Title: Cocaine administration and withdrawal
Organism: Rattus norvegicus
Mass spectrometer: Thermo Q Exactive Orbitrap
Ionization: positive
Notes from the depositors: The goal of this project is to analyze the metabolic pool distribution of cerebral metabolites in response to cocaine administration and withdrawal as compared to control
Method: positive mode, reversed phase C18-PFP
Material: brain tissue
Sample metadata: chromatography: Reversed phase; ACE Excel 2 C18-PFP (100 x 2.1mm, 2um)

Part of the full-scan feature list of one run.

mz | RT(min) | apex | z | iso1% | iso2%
454.4 | 5.45 | 3.9e4 | - | - | -
410.3 | 5.45 | 3.5e4 | 1 | 41 | -
327.3 | 5.45 | 3.1e4 | - | - | -
443.5 | 5.45 | 3.0e4 | - | - | -
279.2 | 5.45 | 3.0e4 | - | - | -
366.3 | 5.45 | 2.8e4 | - | - | -
557.7 | 5.45 | 2.7e4 | - | - | -
426.3 | 5.45 | 2.6e4 | - | - | -
234.1 | 5.45 | 2.6e4 | - | - | -
322.3 | 5.45 | 2.6e4 | - | - | -
601.5 | 5.45 | 2.6e4 | - | - | -
372.3 | 5.45 | 2.6e4 | - | - | -
502.3 | 5.46 | 1.1e5 | 1 | 42 | -
458.4 | 5.46 | 7.8e4 | - | - | -
463.4 | 5.46 | 7.8e4 | 1 | 33 | 22
419.4 | 5.46 | 6.5e4 | 1 | 42 | -
414.2 | 5.46 | 5.3e4 | - | - | -
278.2 | 5.46 | 3.8e4 | - | - | -
269.1 | 5.46 | 2.6e4 | - | - | -
399.4 | 5.47 | 1.0e5 | 1 | 42 | -
658.4 | 5.47 | 2.6e4 | - | - | -
478.3 | 5.48 | 1.1e5 | 1 | 39 | -
500.4 | 5.48 | 5.9e4 | - | - | -
513.6 | 5.48 | 3.2e4 | - | - | -
605.5 | 5.48 | 1.1e5 | 1 | 52 | -
566.1 | 5.48 | 6.7e4 | 1 | 31 | -
569.2 | 5.48 | 6.6e4 | - | - | -
621.2 | 5.48 | 4.9e4 | 1 | 56 | -
511.6 | 5.48 | 4.6e4 | 1 | 42 | -
589.4 | 5.48 | 4.5e4 | - | - | -
543.4 | 5.48 | 4.2e4 | - | - | -
290.1 | 5.48 | 3.7e4 | - | - | -
620.1 | 5.48 | 3.2e4 | - | - | -
533.8 | 5.48 | 3.2e4 | - | - | -
534.6 | 5.48 | 3.2e4 | - | - | -
636.5 | 5.48 | 3.1e4 | - | - | -
614.4 | 5.48 | 2.9e4 | - | - | -
605.9 | 5.49 | 8.7e4 | - | - | -
607.3 | 5.49 | 6.5e4 | - | - | -
265.1 | 5.49 | 5.6e4 | - | - | -
469.5 | 5.49 | 5.1e4 | 1 | 47 | -
533.2 | 5.49 | 4.2e4 | - | - | -
573.5 | 5.49 | 3.3e4 | - | - | -
282.6 | 5.50 | 7.5e4 | - | - | -
570.4 | 5.50 | 4.2e4 | 1 | 33 | -
353.3 | 5.50 | 3.6e4 | - | - | -
375.4 | 5.50 | 1.0e5 | - | - | -
871.8 | 5.50 | 3.6e4 | - | - | -
425.4 | 5.51 | 4.9e4 | - | - | -
707.7 | 5.51 | 3.3e4 | - | - | -
426.6 | 5.51 | 2.9e4 | - | - | -
468.3 | 5.51 | 2.6e4 | - | - | -
182.1 | 5.52 | 2.6e4 | - | - | -
104.3 | 5.52 | 6.6e4 | - | - | -
85.2 | 5.52 | 2.7e4 | - | - | -
255.2 | 5.52 | 2.5e4 | - | - | -
332.1 | 5.53 | 8.4e4 | - | - | -
642.2 | 5.53 | 7.9e4 | 1 | 63 | -
480.3 | 5.53 | 7.7e4 | - | - | -
345.5 | 5.53 | 4.3e4 | - | - | -
664.5 | 5.53 | 3.7e4 | - | - | -
555.9 | 5.53 | 2.6e4 | - | - | -
708.6 | 5.53 | 2.6e4 | - | - | -
351.4 | 5.54 | 7.9e4 | 1 | 25 | -
496.4 | 5.54 | 7.9e4 | 1 | 43 | -
661.4 | 5.54 | 4.4e4 | 1 | 55 | -
368.8 | 5.54 | 4.2e4 | - | - | -
433.2 | 5.54 | 4.1e4 | - | - | -
429.4 | 5.54 | 3.3e4 | - | - | -
679.3 | 5.54 | 3.2e4 | - | - | -
707.3 | 5.54 | 2.8e4 | - | - | -
722.2 | 5.54 | 2.6e4 | 1 | 61 | -
513.6 | 5.54 | 2.6e4 | - | - | -
330.1 | 5.55 | 6.7e4 | - | - | -
663.4 | 5.55 | 5.8e4 | - | - | -
315.1 | 5.55 | 5.7e4 | - | - | -
331.3 | 5.55 | 3.7e4 | - | - | -
292.1 | 5.55 | 3.5e4 | - | - | -
337.4 | 5.55 | 3.5e4 | 1 | 36 | -
314.3 | 5.55 | 3.5e4 | - | - | -
297.3 | 5.55 | 2.7e4 | - | - | -
680.2 | 5.56 | 1.0e5 | 1 | 34 | -
379.4 | 5.56 | 6.4e4 | 1 | 39 | -
320.2 | 5.57 | 1.1e5 | 1 | 28 | -
502.4 | 5.57 | 1.1e5 | - | - | -
636.2 | 5.57 | 9.5e4 | 1 | 49 | -
317.2 | 5.57 | 7.5e4 | - | - | -
677.9 | 5.57 | 6.7e4 | - | - | -
316.1 | 5.57 | 6.0e4 | - | - | -
641.3 | 5.57 | 5.8e4 | - | - | -
303.3 | 5.57 | 4.1e4 | - | - | -
326.3 | 5.57 | 3.7e4 | - | - | -
615.5 | 5.57 | 3.4e4 | 1 | 34 | -
359.3 | 5.57 | 3.2e4 | - | - | -
308.5 | 5.58 | 1.3e5 | - | - | -
377.4 | 5.58 | 1.3e5 | - | - | -
300.5 | 5.58 | 1.1e5 | - | - | -
325.3 | 5.58 | 8.5e4 | - | - | -
355.2 | 5.58 | 6.9e4 | 1 | 36 | -
318.2 | 5.58 | 4.8e4 | - | - | -
